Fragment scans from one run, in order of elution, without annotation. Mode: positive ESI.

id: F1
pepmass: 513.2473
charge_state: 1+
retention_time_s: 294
mz: [495.320, 335.217, 349.179, 331.153, 153.063, 147.070, 171.069, 313.138, 317.194, 477.335]
intensity: [100, 38, 34, 20, 13, 12, 12, 9, 7, 7]

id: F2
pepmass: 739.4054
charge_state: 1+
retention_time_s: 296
mz: [251.091, 739.407, 179.034, 345.205, 275.128, 327.195, 235.096, 291.123, 599.287, 219.065]
intensity: [100, 29, 17, 13, 11, 10, 8, 8, 7, 6]

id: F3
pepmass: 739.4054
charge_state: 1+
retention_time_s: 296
mz: [721.512, 671.437, 599.370, 683.432, 720.704, 703.508, 581.332, 637.443, 653.447, 665.520]
intensity: [100, 82, 41, 28, 27, 24, 18, 10, 10, 9]

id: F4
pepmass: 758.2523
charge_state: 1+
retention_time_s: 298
mz: [600.147, 515.058, 713.231, 628.142, 532.085]
intensity: [100, 16, 14, 8, 6]

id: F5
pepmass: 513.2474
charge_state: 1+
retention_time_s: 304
mz: [495.261, 349.139, 335.163, 331.121, 477.308, 153.004, 445.279, 171.055, 146.994]
intensity: [100, 27, 21, 11, 10, 6, 6, 5, 4]

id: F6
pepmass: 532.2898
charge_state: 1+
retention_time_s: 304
mz: [514.373, 515.268, 480.327, 513.529, 498.361, 496.338, 497.312, 462.336, 290.189, 478.315]
intensity: [100, 40, 30, 20, 19, 17, 15, 11, 11, 7]

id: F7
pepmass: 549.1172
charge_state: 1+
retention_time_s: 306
mz: [531.406, 530.361, 513.394, 481.424, 521.326, 493.337, 512.439, 532.470, 489.391, 447.353]
intensity: [100, 36, 19, 12, 12, 9, 7, 6, 6, 5]

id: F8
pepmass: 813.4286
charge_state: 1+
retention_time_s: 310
mz: [795.493, 646.422, 551.368, 769.523, 777.513, 569.357, 662.436, 767.627, 440.176, 681.546]
intensity: [100, 29, 19, 18, 9, 8, 8, 6, 6, 5]

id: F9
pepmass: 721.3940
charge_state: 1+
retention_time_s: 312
mz: [653.344, 581.339, 703.456, 665.388, 637.360, 702.604, 619.313, 685.444, 569.297, 635.506]
intensity: [100, 86, 66, 63, 24, 13, 13, 10, 8, 5]

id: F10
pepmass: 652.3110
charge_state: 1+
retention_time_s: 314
mz: [565.205, 467.176, 495.185, 449.237, 309.102, 477.256, 537.183, 379.015, 634.473, 635.381]
intensity: [100, 62, 60, 47, 46, 42, 35, 27, 23, 7]

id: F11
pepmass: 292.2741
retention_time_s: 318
mz: [243.182, 273.196, 122.032, 242.240, 123.116]
intensity: [100, 32, 16, 8, 6]

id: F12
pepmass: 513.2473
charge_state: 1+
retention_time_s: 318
mz: [495.309, 335.184, 349.157, 477.330, 147.027, 153.055, 317.167, 442.329, 171.030, 494.508]
intensity: [100, 49, 38, 13, 9, 7, 7, 6, 6, 6]

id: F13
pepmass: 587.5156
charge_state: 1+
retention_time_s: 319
mz: [569.412, 298.225, 419.398, 272.216, 290.228, 316.236, 568.513, 342.294, 551.409, 297.240]
intensity: [100, 64, 41, 26, 26, 25, 21, 18, 16, 16]

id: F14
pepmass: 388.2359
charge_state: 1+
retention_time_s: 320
mz: [219.978, 328.170, 159.982, 370.235]
intensity: [100, 44, 14, 9]

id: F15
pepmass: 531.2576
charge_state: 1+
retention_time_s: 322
mz: [513.382, 495.378, 463.287, 512.624, 479.353, 475.287, 367.158, 471.315, 514.427, 335.185]
intensity: [100, 18, 11, 9, 9, 8, 8, 7, 5, 5]

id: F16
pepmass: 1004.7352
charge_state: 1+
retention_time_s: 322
mz: [986.722, 972.730, 987.681, 891.614, 976.676, 290.310, 973.798, 705.458, 892.596, 959.802]
intensity: [100, 49, 36, 32, 22, 14, 14, 11, 8, 8]

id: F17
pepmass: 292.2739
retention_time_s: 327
mz: [243.208, 273.212, 122.036, 242.218, 123.051, 244.206]
intensity: [100, 33, 15, 9, 7, 5]

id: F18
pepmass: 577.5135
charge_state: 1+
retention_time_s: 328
mz: [290.269, 542.252, 288.253, 289.256, 401.195, 309.184, 147.044]
intensity: [100, 37, 33, 13, 7, 6, 4]

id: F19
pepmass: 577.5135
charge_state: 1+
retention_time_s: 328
mz: [290.238, 559.313, 288.225, 560.353, 542.284]
intensity: [100, 14, 14, 5, 4]

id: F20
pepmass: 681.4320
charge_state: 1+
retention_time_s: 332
mz: [534.377, 653.456, 421.257, 663.450, 568.299, 308.153]
intensity: [100, 72, 30, 18, 5, 5]

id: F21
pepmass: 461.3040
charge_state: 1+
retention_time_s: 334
mz: [443.264, 405.258, 351.173, 377.254, 419.296, 425.363, 365.224, 433.292, 391.232, 393.211]
intensity: [100, 24, 22, 20, 14, 13, 12, 10, 8, 8]

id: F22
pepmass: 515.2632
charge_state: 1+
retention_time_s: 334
mz: [258.242, 147.080, 163.075]
intensity: [100, 22, 13]

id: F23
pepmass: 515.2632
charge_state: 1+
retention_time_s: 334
mz: [497.310, 258.233, 353.224, 479.349, 335.227, 351.293, 447.267]
intensity: [100, 100, 21, 20, 10, 9, 6]

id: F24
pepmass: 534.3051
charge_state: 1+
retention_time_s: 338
mz: [421.262, 517.313, 516.402, 290.293, 506.361, 369.209, 499.390, 189.056, 515.484, 498.413]
intensity: [100, 82, 72, 30, 24, 20, 15, 12, 11, 10]

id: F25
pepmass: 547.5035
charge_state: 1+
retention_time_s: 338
mz: [290.236, 529.353, 258.222, 530.368, 511.326, 260.236, 479.321, 259.205]
intensity: [100, 42, 13, 11, 10, 7, 5, 4]

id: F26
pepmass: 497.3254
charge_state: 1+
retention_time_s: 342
mz: [461.304, 109.101, 479.315, 497.328, 147.080, 395.257, 135.117, 411.252, 355.189, 343.190]
intensity: [100, 77, 73, 60, 34, 28, 24, 23, 23, 21]

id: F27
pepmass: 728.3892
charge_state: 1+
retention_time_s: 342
mz: [439.352, 657.421, 710.452, 629.334, 558.306, 700.439, 536.358, 346.135, 465.292, 488.219]
intensity: [100, 91, 83, 79, 61, 61, 53, 51, 40, 39]

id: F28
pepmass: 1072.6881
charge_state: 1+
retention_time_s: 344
mz: [661.437, 1054.757, 643.460, 907.802, 625.537, 592.555]
intensity: [100, 40, 38, 5, 4, 4]

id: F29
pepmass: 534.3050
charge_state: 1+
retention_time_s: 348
mz: [517.324, 516.356, 421.359, 369.124, 290.227, 515.408, 189.115, 207.009, 506.389, 499.432]
intensity: [100, 75, 34, 30, 27, 20, 20, 14, 10, 10]

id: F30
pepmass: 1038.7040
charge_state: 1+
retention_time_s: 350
mz: [609.396, 481.327, 627.406, 591.383, 566.415, 594.412, 296.195, 496.313, 394.296, 314.207]
intensity: [100, 63, 53, 47, 46, 42, 38, 34, 32, 31]

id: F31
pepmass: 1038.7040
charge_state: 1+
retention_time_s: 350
mz: [627.452, 1020.746, 609.418, 907.757, 558.509]
intensity: [100, 48, 34, 7, 5]

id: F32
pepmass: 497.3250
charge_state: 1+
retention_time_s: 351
mz: [479.316, 497.328, 461.305, 147.080, 109.101, 395.257, 135.117, 355.190, 343.190, 423.252]
intensity: [100, 84, 60, 47, 41, 32, 29, 28, 26, 24]

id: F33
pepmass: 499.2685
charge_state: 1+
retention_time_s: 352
mz: [481.332, 133.024, 335.225, 463.381, 146.995, 431.266, 299.127, 365.165, 317.186, 482.337]
intensity: [100, 37, 28, 16, 11, 9, 7, 7, 7, 6]

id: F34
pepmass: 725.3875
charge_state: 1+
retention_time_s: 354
mz: [707.465, 669.336, 657.385, 706.557, 347.170, 689.547, 599.435, 656.446, 637.510, 623.386]
intensity: [100, 77, 52, 27, 20, 14, 9, 8, 8, 7]

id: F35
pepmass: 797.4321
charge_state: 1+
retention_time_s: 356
mz: [779.556, 630.429, 753.574, 535.417, 686.440, 780.608, 646.417, 665.402, 751.576, 536.393]
intensity: [100, 37, 24, 22, 9, 8, 8, 7, 6, 5]

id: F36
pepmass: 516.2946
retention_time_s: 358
mz: [499.329, 498.405, 290.243, 480.365, 448.322, 481.345, 274.241, 351.085]
intensity: [100, 93, 25, 12, 8, 6, 5, 4]

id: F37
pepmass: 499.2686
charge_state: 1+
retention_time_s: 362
mz: [481.309, 335.210, 133.075, 147.055, 299.163, 463.364, 317.191, 431.242, 153.073, 453.452]
intensity: [100, 74, 15, 11, 10, 10, 9, 8, 8, 5]

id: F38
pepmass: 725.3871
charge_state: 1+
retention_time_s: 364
mz: [707.502, 669.429, 657.431, 706.651, 361.212, 689.510, 656.424, 585.258, 623.404, 655.433]
intensity: [100, 67, 54, 38, 16, 15, 13, 11, 10, 9]

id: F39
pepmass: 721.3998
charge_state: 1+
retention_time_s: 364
mz: [703.463, 653.403, 665.355, 581.310, 637.380, 619.405, 702.497, 704.448, 685.485, 652.473]
intensity: [100, 82, 70, 58, 28, 19, 19, 11, 11, 6]

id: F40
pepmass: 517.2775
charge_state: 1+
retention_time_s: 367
mz: [499.333, 500.362, 461.327, 449.303, 481.413, 353.300, 415.333, 393.231, 377.323, 429.345]
intensity: [100, 29, 29, 13, 12, 11, 7, 7, 7, 5]

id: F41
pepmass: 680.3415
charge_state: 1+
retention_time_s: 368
mz: [495.267, 477.228, 565.201, 309.083, 593.203, 662.526, 467.132, 449.226, 523.267, 406.981]
intensity: [100, 93, 86, 83, 80, 45, 32, 30, 26, 25]

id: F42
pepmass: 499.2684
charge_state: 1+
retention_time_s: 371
mz: [481.286, 335.166, 147.034, 317.151, 299.128, 153.024, 171.039, 463.304]
intensity: [100, 96, 14, 13, 13, 12, 7, 5]

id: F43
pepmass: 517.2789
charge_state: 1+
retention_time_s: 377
mz: [499.357, 481.397, 449.309, 461.297, 353.290, 500.441, 429.352, 465.359, 377.332]
intensity: [100, 15, 11, 10, 9, 6, 6, 5, 4]

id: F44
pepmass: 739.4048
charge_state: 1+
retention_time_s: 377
mz: [683.366, 721.462, 671.400, 361.149, 599.377, 720.477, 637.421, 670.736, 703.487, 655.420]
intensity: [100, 73, 70, 28, 17, 14, 12, 11, 10, 9]

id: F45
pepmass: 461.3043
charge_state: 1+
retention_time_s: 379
mz: [443.280, 351.167, 405.225, 419.281, 377.250, 433.297, 425.264, 391.211, 335.242, 339.220]
intensity: [100, 64, 26, 25, 25, 16, 14, 11, 9, 9]

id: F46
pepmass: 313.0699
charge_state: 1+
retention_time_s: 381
mz: [295.281, 294.188, 257.165, 193.039, 281.304, 253.197, 277.267, 239.169, 285.223, 296.237]
intensity: [100, 61, 28, 27, 24, 20, 19, 18, 17, 13]

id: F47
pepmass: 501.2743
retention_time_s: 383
mz: [483.337, 337.214, 336.211, 465.362, 147.072, 335.192, 319.289, 455.395, 148.080, 153.034]
intensity: [100, 23, 17, 16, 8, 8, 6, 6, 6, 6]

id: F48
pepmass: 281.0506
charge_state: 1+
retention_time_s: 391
mz: [263.204, 245.182, 264.259, 225.048, 246.270, 262.158]
intensity: [100, 35, 27, 20, 16, 5]

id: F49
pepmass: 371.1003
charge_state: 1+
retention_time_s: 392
mz: [266.999, 355.070, 285.009, 281.050, 315.122, 179.034, 353.175, 149.045, 299.091, 315.159]
intensity: [100, 92, 78, 11, 10, 7, 6, 6, 6, 5]

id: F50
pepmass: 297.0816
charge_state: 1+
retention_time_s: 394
mz: [281.021, 279.183, 280.325]
intensity: [100, 19, 14]

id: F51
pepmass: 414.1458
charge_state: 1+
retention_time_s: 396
mz: [395.331, 396.304, 358.168, 357.221, 397.261, 289.116, 345.239, 290.147, 329.288, 346.171]
intensity: [100, 84, 42, 19, 16, 12, 9, 9, 8, 8]

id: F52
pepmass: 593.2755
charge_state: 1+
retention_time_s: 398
mz: [575.477, 525.385, 574.569, 557.529, 576.488, 533.449, 537.369, 509.435, 507.405, 523.469]
intensity: [100, 24, 21, 16, 15, 14, 9, 7, 6, 5]

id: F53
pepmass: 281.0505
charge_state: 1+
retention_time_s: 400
mz: [263.169, 245.222, 224.971, 264.241, 235.161, 171.114, 246.247]
intensity: [100, 24, 17, 14, 5, 5, 4]

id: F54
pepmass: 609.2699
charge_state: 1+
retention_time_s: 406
mz: [591.423, 590.577, 541.380, 573.405, 592.409, 553.307, 565.358, 577.321, 540.414, 549.414]
intensity: [100, 42, 21, 16, 11, 9, 8, 7, 7, 7]

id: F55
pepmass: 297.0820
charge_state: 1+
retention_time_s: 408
mz: [281.044, 279.237, 280.242, 261.285]
intensity: [100, 27, 12, 4]

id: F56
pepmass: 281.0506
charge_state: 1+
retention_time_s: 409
mz: [263.192, 264.203, 245.182, 246.189, 224.817, 179.171]
intensity: [100, 47, 33, 13, 8, 5]

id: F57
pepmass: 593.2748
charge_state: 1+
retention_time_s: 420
mz: [533.337, 575.456, 574.460, 525.380, 534.394, 576.385, 557.392]
intensity: [100, 59, 13, 12, 11, 5, 5]

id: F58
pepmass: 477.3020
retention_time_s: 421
mz: [365.178, 477.302, 364.175, 421.239, 308.112, 309.115, 363.172, 459.290, 307.109, 393.243]
intensity: [100, 76, 61, 21, 21, 21, 11, 11, 8, 6]

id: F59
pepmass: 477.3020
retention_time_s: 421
mz: [421.218, 420.256, 459.369, 365.193, 364.183]
intensity: [100, 30, 21, 10, 7]

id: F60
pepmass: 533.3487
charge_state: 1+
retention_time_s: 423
mz: [515.371, 477.225, 465.300, 497.405, 514.500, 409.214, 445.395, 431.327, 487.401, 421.272]
intensity: [100, 41, 27, 22, 14, 10, 6, 6, 6, 5]

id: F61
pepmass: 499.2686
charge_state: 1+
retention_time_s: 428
mz: [335.178, 481.341, 147.045, 317.161, 153.059, 299.155, 480.659, 171.070, 431.266, 463.327]
intensity: [100, 89, 12, 12, 10, 9, 7, 6, 5, 5]

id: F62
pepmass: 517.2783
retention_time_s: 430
mz: [499.334, 353.176, 449.327, 481.397, 500.367, 461.231, 393.310, 335.231, 431.355, 429.430]
intensity: [100, 22, 17, 14, 14, 11, 7, 7, 6, 5]

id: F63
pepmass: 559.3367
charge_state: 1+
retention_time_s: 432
mz: [541.423, 540.438, 523.232, 491.260, 503.420, 542.462, 501.396, 502.428, 473.388, 513.447]
intensity: [100, 34, 15, 13, 8, 8, 8, 6, 6, 5]

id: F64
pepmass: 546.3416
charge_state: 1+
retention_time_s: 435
mz: [501.250, 353.200, 483.341, 529.388, 528.396, 335.188, 499.920, 189.066, 337.324, 527.420]
intensity: [100, 81, 71, 23, 13, 9, 5, 5, 5, 5]

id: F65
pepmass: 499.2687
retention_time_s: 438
mz: [481.288, 335.146, 147.006, 317.236, 153.056, 299.205, 431.281, 171.026, 463.342]
intensity: [100, 77, 10, 9, 9, 8, 7, 5, 5]

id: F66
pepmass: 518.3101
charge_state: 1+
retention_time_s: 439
mz: [147.080, 444.234, 405.181, 388.173, 148.084, 260.260, 485.300, 160.989, 475.137, 489.278]
intensity: [100, 44, 43, 42, 37, 35, 34, 34, 32, 30]

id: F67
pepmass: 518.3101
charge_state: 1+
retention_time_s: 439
mz: [501.282, 500.471, 483.364, 353.141, 462.310, 499.511, 482.417, 274.285]
intensity: [100, 44, 28, 15, 9, 8, 8, 5]

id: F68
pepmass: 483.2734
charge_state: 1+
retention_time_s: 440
mz: [335.169, 465.346, 171.040, 153.027, 133.031, 147.013, 301.188, 317.157, 299.131, 319.246]
intensity: [100, 27, 23, 19, 13, 11, 10, 7, 6, 5]

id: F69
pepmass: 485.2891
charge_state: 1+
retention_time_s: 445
mz: [467.373, 133.052, 351.186, 466.408, 335.215, 169.142, 333.192, 147.044, 187.035, 417.287]
intensity: [100, 93, 43, 24, 23, 18, 18, 17, 12, 11]

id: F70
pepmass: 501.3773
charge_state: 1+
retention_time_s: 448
mz: [483.396, 409.365, 427.370, 353.292, 371.244]
intensity: [100, 85, 48, 25, 4]

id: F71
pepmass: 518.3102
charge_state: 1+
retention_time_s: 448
mz: [290.268, 274.274, 500.311, 316.286, 147.081, 135.116, 500.393, 393.824, 123.117, 384.231]
intensity: [100, 64, 58, 58, 57, 50, 49, 42, 38, 35]

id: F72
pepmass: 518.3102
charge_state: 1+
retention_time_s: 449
mz: [500.363, 501.298, 483.409, 482.315, 433.365, 499.564, 274.299, 450.284, 415.346, 458.394]
intensity: [100, 65, 21, 19, 11, 10, 9, 8, 7, 7]

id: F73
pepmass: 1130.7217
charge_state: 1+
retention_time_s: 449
mz: [850.672, 963.793, 999.742, 719.591, 1112.841, 1017.831, 569.419, 723.513, 700.505, 408.319]
intensity: [100, 29, 27, 19, 13, 12, 11, 10, 9, 8]

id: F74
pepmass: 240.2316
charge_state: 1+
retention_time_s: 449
mz: [235.168, 205.251, 234.055, 222.199, 232.999, 232.038, 237.034, 149.102, 125.110, 231.198]
intensity: [100, 67, 60, 60, 45, 44, 42, 32, 24, 22]

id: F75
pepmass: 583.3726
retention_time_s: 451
mz: [565.426, 515.380, 497.335, 514.474, 459.304, 564.418, 447.263, 547.399, 443.297, 391.205]
intensity: [100, 85, 26, 22, 17, 16, 15, 14, 12, 9]

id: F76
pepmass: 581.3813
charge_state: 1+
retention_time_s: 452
mz: [513.358, 563.430, 441.290, 495.373, 525.357, 457.292, 445.299, 427.287, 562.653, 512.531]
intensity: [100, 50, 36, 16, 13, 10, 10, 9, 9, 8]

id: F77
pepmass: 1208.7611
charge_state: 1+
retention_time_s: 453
mz: [1063.710, 1190.938, 1191.906, 1131.674, 1003.775, 663.510, 679.421, 1172.958, 1201.629, 1096.077]
intensity: [100, 76, 31, 30, 28, 25, 12, 9, 9, 9]

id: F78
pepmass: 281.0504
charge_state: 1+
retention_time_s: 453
mz: [263.233, 245.177, 225.000, 264.252, 246.150, 179.185, 193.207, 171.008, 109.109, 207.108]
intensity: [100, 27, 12, 9, 8, 7, 5, 5, 4, 4]

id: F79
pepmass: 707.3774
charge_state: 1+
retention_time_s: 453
mz: [689.490, 639.431, 581.372, 651.406, 583.388, 688.523, 567.361, 571.351, 619.341, 638.632]
intensity: [100, 94, 31, 28, 24, 21, 19, 18, 18, 18]

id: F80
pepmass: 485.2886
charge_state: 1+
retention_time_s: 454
mz: [133.039, 351.155, 333.121, 467.282, 335.157, 168.993, 147.019, 417.256, 187.002, 303.160]
intensity: [100, 48, 21, 21, 16, 16, 13, 11, 8, 5]

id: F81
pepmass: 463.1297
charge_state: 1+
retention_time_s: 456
mz: [445.348, 407.198, 427.425, 395.212, 327.249, 393.307, 446.406, 435.335, 405.408, 417.328]
intensity: [100, 12, 10, 9, 7, 7, 7, 6, 5, 5]

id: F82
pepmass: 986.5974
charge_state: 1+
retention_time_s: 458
mz: [968.715, 969.680, 950.840, 925.746, 942.856, 485.422, 502.488, 918.517, 914.800, 834.437]
intensity: [100, 37, 20, 12, 12, 12, 12, 11, 9, 8]

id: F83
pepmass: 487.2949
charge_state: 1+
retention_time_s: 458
mz: [133.006, 134.054, 469.349, 353.133, 352.156, 468.383, 335.190, 168.995, 135.015, 334.138]
intensity: [100, 77, 37, 26, 25, 23, 17, 14, 13, 11]

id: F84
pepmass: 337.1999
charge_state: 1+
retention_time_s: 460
mz: [189.050, 133.072, 149.037, 171.028, 319.173, 153.111, 217.130, 301.228]
intensity: [100, 93, 54, 48, 15, 13, 5, 5]

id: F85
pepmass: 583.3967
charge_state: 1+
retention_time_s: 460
mz: [373.200, 523.236, 357.205, 391.210, 227.059, 167.038, 291.158, 355.190, 289.143, 441.263]
intensity: [100, 54, 44, 42, 39, 35, 34, 31, 25, 24]

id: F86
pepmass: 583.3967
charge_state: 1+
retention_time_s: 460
mz: [515.385, 565.454, 497.351, 459.312, 523.301, 514.516, 447.380, 441.362, 547.435, 357.202]
intensity: [100, 58, 35, 24, 21, 11, 11, 10, 10, 9]

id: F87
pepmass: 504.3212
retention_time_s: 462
mz: [430.229, 487.402, 356.178, 486.409, 430.835, 454.391]
intensity: [100, 32, 24, 21, 20, 18]

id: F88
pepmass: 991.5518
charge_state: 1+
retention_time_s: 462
mz: [507.270, 665.224, 425.278]
intensity: [100, 5, 4]

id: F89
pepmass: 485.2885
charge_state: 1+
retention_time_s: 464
mz: [133.025, 351.133, 333.131, 168.999, 147.004, 335.207, 187.035, 467.391, 279.051, 285.205]
intensity: [100, 45, 19, 16, 12, 10, 7, 6, 5, 5]

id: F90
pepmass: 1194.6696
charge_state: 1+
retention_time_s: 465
mz: [1176.821, 1125.925, 1162.525, 1126.809, 1091.634, 1150.811, 1185.735, 1056.680, 1063.052, 643.483]
intensity: [100, 13, 12, 11, 11, 10, 8, 8, 7, 7]

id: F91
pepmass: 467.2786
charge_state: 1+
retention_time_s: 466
mz: [133.018, 449.298, 319.143, 333.124, 146.995, 213.025, 279.118, 231.001, 285.205, 303.099]
intensity: [100, 20, 19, 17, 9, 7, 7, 5, 5, 5]

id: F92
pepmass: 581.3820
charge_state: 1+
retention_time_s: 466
mz: [513.381, 563.402, 441.281, 495.365, 457.319, 445.284, 512.754, 525.412, 545.417, 479.373]
intensity: [100, 46, 22, 13, 13, 10, 10, 9, 8, 8]

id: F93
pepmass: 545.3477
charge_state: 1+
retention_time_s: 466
mz: [527.416, 489.368, 488.420, 477.323, 526.518, 509.346, 487.258, 486.366, 461.290, 517.405]
intensity: [100, 35, 28, 21, 18, 12, 9, 9, 8, 7]

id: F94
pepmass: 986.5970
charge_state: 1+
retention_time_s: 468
mz: [968.792, 502.355, 485.465, 969.756, 968.018, 844.777, 925.812, 950.753, 834.475, 901.914]
intensity: [100, 44, 44, 41, 29, 25, 24, 24, 20, 17]

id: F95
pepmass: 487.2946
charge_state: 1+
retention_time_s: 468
mz: [133.069, 134.066, 352.208, 353.260, 469.352, 335.255, 169.065, 135.078, 468.426, 334.240]
intensity: [100, 63, 32, 26, 21, 18, 14, 12, 11, 11]

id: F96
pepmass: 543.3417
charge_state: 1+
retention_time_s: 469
mz: [486.438, 487.477, 525.422, 485.490, 507.663]
intensity: [100, 55, 28, 11, 4]

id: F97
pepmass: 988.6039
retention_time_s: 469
mz: [970.584, 971.698, 920.663, 919.548, 504.386, 684.536, 746.365, 617.623, 930.704, 953.832]
intensity: [100, 25, 10, 8, 8, 8, 8, 6, 5, 5]

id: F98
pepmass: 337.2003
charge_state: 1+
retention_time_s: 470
mz: [133.016, 189.012, 148.989, 171.090, 319.196, 153.036, 301.264, 111.072, 255.166, 217.091]
intensity: [100, 96, 66, 52, 22, 16, 6, 6, 5, 4]

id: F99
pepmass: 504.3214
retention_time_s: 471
mz: [487.310, 486.375, 469.379, 363.309, 468.250, 430.242, 485.672, 454.404, 472.305, 451.494]
intensity: [100, 68, 29, 10, 10, 8, 6, 6, 5, 5]

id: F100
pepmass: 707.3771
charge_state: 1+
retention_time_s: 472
mz: [639.416, 689.505, 567.324, 651.342, 605.436, 583.333, 581.302, 688.694, 623.368, 571.294]
intensity: [100, 62, 44, 35, 32, 27, 16, 15, 14, 14]

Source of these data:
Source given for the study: soil microbial community
Acquired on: LTQ Orbitrap Velos Pro
Preparation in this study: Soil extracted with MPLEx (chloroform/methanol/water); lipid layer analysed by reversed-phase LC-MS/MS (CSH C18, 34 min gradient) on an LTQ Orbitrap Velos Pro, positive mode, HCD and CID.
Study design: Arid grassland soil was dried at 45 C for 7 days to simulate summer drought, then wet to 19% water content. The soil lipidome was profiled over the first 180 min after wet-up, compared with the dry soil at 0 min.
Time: 10 min after wet-up
Method: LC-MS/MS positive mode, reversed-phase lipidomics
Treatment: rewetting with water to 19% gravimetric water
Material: arid grassland soil
Project: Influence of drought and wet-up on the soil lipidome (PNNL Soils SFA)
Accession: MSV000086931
